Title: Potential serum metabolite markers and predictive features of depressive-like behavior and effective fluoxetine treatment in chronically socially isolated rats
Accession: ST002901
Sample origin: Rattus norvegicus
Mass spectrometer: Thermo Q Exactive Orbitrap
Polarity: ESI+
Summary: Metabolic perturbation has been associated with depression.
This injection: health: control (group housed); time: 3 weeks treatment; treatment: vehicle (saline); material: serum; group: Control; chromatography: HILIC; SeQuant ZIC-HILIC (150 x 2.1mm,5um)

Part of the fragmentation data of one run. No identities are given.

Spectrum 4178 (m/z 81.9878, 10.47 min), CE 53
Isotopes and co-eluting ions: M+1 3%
{"ms2": [[63.4771, 83], [62.6400, 74], [56.1055, 82], [55.0377, 87], [54.0342, 81], [52.6498, 100], [51.5392, 88]]}

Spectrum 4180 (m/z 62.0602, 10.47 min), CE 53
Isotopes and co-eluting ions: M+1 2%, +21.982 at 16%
{"ms2": [[62.0605, 100], [60.0806, 4], [59.6500, 5], [59.0650, 4], [52.6974, 3]]}

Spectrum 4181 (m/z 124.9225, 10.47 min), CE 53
{"ms2": [[113.1178, 68], [84.9115, 100]]}

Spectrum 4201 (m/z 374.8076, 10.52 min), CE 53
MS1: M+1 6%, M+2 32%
{"ms2": [[263.9433, 53], [122.9249, 58], [91.9482, 100]]}

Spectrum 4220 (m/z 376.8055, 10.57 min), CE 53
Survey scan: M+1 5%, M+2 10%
{"ms2": [[199.1146, 32], [112.2848, 39], [107.9812, 29], [101.4836, 31], [93.6235, 32], [91.9486, 100], [79.1679, 30]]}

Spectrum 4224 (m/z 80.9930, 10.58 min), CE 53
{"ms2": [[74.8249, 4], [54.7614, 3], [54.0344, 100], [53.9979, 15], [52.2339, 3]]}

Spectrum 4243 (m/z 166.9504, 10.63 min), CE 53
{"ms2": [[159.3719, 34], [126.0198, 34], [107.5786, 32], [95.7375, 32], [91.9516, 100], [87.5037, 31], [79.8279, 28], [67.2822, 31], [50.0770, 27]]}

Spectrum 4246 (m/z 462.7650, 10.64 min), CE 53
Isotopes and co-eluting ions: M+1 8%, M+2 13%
{"ms2": [[358.2137, 100], [292.8490, 90], [165.7547, 94], [63.8483, 81], [53.7414, 64]]}

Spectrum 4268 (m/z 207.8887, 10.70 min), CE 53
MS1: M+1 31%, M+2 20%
{"ms2": [[126.0192, 100], [84.0846, 64], [76.9906, 58], [51.0379, 47]]}

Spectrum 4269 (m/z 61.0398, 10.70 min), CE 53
{"ms2": [[61.0401, 100]]}

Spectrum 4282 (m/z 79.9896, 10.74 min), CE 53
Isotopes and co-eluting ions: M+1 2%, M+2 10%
{"ms2": [[66.3682, 100], [59.4005, 80], [55.3257, 87]]}

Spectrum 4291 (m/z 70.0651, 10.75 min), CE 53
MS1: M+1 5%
{"ms2": [[70.0654, 100], [68.0499, 1]]}

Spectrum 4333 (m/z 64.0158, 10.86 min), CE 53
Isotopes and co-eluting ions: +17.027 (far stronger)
{"ms2": [[64.4735, 56], [64.0185, 100]]}

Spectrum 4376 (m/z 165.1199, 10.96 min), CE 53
{"ms2": [[165.1208, 100], [151.1759, 6], [125.0160, 14], [120.8514, 6], [106.0471, 14], [105.0993, 8], [105.0437, 12], [103.0947, 8], [91.9521, 7], [88.0363, 8], [85.0281, 6], [79.0962, 6], [74.0309, 6], [61.0845, 20], [60.0811, 21], [60.0768, 5], [59.0687, 7], [58.0656, 14]]}

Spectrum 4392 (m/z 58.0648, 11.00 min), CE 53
{"ms2": [[58.0413, 100]]}

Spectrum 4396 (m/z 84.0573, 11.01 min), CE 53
{"ms2": [[57.8611, 16], [56.0500, 100]]}

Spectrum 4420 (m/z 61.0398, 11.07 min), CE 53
{"ms2": [[61.0401, 100], [53.1260, 2]]}

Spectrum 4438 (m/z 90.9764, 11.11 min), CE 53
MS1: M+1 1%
{"ms2": [[85.7551, 46], [78.5219, 38], [62.9821, 100], [53.9629, 36], [52.2231, 33], [51.7304, 36]]}

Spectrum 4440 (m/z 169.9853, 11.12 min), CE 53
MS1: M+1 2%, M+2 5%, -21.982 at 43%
{"ms2": [[169.9862, 100], [162.8670, 26], [110.0718, 50], [108.8708, 24], [83.0606, 29]]}

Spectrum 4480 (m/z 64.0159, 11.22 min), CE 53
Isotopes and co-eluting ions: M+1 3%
{"ms2": [[60.5539, 100], [57.0819, 98]]}

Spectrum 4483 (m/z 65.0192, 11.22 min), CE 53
{"ms2": [[63.1669, 93], [56.8010, 100], [56.2743, 96]]}

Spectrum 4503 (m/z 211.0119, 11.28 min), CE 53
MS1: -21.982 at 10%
{"ms2": [[169.9865, 100], [76.2309, 3], [74.5225, 3], [71.6020, 4], [68.4853, 3], [51.7084, 3]]}

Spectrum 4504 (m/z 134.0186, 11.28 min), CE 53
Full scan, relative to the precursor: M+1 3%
{"ms2": [[134.0192, 100], [130.7151, 4], [115.7239, 4], [105.5477, 5], [61.9245, 4], [54.1923, 4], [52.6491, 4]]}

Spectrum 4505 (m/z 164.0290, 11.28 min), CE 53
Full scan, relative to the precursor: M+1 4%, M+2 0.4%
{"ms2": [[164.0299, 26], [120.0036, 44], [62.9822, 100]]}

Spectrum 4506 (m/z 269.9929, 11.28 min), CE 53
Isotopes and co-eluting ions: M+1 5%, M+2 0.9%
{"ms2": [[134.0193, 100], [90.9767, 2]]}

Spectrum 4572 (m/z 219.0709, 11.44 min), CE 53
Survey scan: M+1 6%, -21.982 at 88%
{"ms2": [[219.0721, 100], [143.8654, 4], [91.9492, 7], [62.9820, 10]]}

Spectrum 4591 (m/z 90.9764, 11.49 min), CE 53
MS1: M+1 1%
{"ms2": [[67.4609, 36], [62.9820, 100], [61.6922, 37], [59.2714, 32], [57.6942, 36], [56.4112, 33], [54.6078, 39]]}

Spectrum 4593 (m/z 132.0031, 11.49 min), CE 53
{"ms2": [[114.0665, 2], [90.9770, 4], [90.0552, 100], [87.0555, 5], [86.0966, 3], [72.0559, 2]]}

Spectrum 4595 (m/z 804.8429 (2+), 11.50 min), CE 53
{"ms2": [[1382.7396, 4], [1314.7477, 5], [1246.7694, 15], [1179.7972, 4], [1178.7748, 16], [1111.7883, 4], [1110.7897, 26], [1092.1111, 3], [1043.8069, 3], [1042.8018, 23], [974.8173, 24], [907.8275, 3], [906.8255, 24], [838.8422, 18], [770.8561, 24], [750.4753, 2], [703.8596, 3], [702.8657, 24], [634.8796, 13], [566.8898, 13], [498.9036, 10], [430.9150, 18], [429.0827, 2], [362.9271, 11], [227.9552, 2], [226.9519, 100], [226.9288, 3], [158.9645, 70]]}

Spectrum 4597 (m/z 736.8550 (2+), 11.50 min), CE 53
{"ms2": [[1178.7667, 3], [1110.7852, 15], [1073.6925, 2], [1043.8220, 3], [1042.8019, 13], [974.8162, 19], [906.8311, 21], [838.8376, 29], [770.8475, 22], [702.8630, 20], [634.8762, 16], [566.8906, 17], [527.5198, 2], [498.9033, 15], [430.9142, 26], [363.9277, 2], [362.9276, 18], [348.7111, 2], [227.9564, 3], [226.9520, 98], [200.3193, 2], [158.9645, 100], [154.5853, 2]]}

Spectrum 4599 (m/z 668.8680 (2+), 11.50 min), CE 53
{"ms2": [[976.3503, 5], [974.8095, 10], [838.8361, 19], [770.8531, 21], [702.8656, 22], [634.8734, 16], [566.8878, 13], [532.7874, 4], [498.9001, 17], [430.9150, 31], [379.8717, 4], [362.9268, 17], [230.1567, 5], [227.9554, 5], [226.9520, 82], [220.8493, 4], [179.9191, 5], [158.9644, 100], [136.8697, 4], [118.3542, 4]]}

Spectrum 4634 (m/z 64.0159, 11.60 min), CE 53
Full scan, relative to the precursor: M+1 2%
{"ms2": [[60.5943, 90], [58.2034, 79], [58.0092, 78], [57.8613, 76], [57.0791, 97], [56.7815, 79], [56.5499, 90], [56.3825, 75], [56.3799, 93], [53.1874, 100], [52.6168, 81], [52.2612, 94], [50.4407, 77], [50.1315, 76]]}

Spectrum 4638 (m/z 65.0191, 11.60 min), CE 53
{"ms2": [[61.2514, 92], [60.2016, 88], [56.0160, 100]]}

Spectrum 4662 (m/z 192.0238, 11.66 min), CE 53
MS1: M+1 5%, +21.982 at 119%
{"ms2": [[192.0245, 100], [174.9985, 39], [174.0139, 38], [90.8693, 17], [62.9821, 24], [51.9009, 12]]}

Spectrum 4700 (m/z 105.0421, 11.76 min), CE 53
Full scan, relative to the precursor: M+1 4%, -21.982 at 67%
{"ms2": [[64.0161, 100]]}

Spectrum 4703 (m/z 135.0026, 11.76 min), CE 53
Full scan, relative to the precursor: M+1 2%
{"ms2": [[91.9526, 100], [78.2848, 79], [72.2217, 84], [71.6034, 71], [50.7838, 59]]}

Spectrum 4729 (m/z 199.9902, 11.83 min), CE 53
{"ms2": [[95.3370, 3], [90.9770, 100], [55.6630, 3]]}

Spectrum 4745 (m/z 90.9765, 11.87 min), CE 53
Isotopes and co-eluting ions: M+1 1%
{"ms2": [[63.4548, 51], [62.9821, 100], [58.5256, 52], [53.8703, 48]]}

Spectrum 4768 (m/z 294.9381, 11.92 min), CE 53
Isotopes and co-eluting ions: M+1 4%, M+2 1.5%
{"ms2": [[214.5840, 26], [209.2535, 24], [180.2442, 24], [114.1607, 27], [97.5597, 25], [91.9511, 25], [90.9770, 100], [78.4875, 22], [77.4889, 23], [75.6187, 27], [68.4298, 26], [66.6955, 21], [64.2258, 21], [63.3523, 21], [63.0968, 20], [59.7008, 19]]}

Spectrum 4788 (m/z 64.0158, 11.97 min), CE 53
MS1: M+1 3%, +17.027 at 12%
{"ms2": [[50.5527, 97], [50.2189, 100]]}

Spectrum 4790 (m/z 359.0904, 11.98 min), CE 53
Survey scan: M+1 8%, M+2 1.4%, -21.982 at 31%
{"ms2": [[359.0922, 50], [191.0408, 100], [173.0302, 12], [62.9821, 5]]}

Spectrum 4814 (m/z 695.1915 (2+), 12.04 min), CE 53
{"ms2": [[863.2434, 5], [695.1953, 47], [527.1430, 10], [231.0338, 3], [213.0223, 2], [191.0408, 100], [173.0302, 4]]}

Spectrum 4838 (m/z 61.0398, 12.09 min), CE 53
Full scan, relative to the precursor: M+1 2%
{"ms2": [[61.0844, 2], [61.0401, 100]]}

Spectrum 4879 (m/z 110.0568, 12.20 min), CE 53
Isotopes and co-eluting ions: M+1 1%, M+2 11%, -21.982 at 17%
{"ms2": [[110.0597, 4], [92.0466, 13], [63.0485, 100]]}

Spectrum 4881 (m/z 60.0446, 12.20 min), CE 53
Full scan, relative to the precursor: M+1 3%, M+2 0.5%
{"ms2": [[60.0812, 8], [60.0561, 51], [60.0449, 100]]}

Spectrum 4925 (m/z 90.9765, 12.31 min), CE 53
{"ms2": [[80.6273, 46], [73.0843, 100], [62.5911, 46], [62.1428, 48], [60.0290, 50]]}

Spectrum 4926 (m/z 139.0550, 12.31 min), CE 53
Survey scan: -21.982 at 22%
{"ms2": [[98.3298, 13], [92.1105, 28], [92.0467, 72], [77.0276, 100], [65.3545, 10]]}

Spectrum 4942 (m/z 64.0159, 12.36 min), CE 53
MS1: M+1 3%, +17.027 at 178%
{"ms2": [[64.0188, 100], [63.0671, 93]]}

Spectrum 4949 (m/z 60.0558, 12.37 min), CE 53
{"ms2": [[60.0812, 15], [60.0561, 100], [60.0448, 14]]}

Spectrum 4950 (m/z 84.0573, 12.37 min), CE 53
{"ms2": [[67.0977, 8], [63.0579, 8], [59.9731, 9], [56.0499, 100]]}

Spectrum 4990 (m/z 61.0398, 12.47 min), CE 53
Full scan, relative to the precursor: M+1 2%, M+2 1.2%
{"ms2": [[61.0400, 100], [54.0108, 1]]}
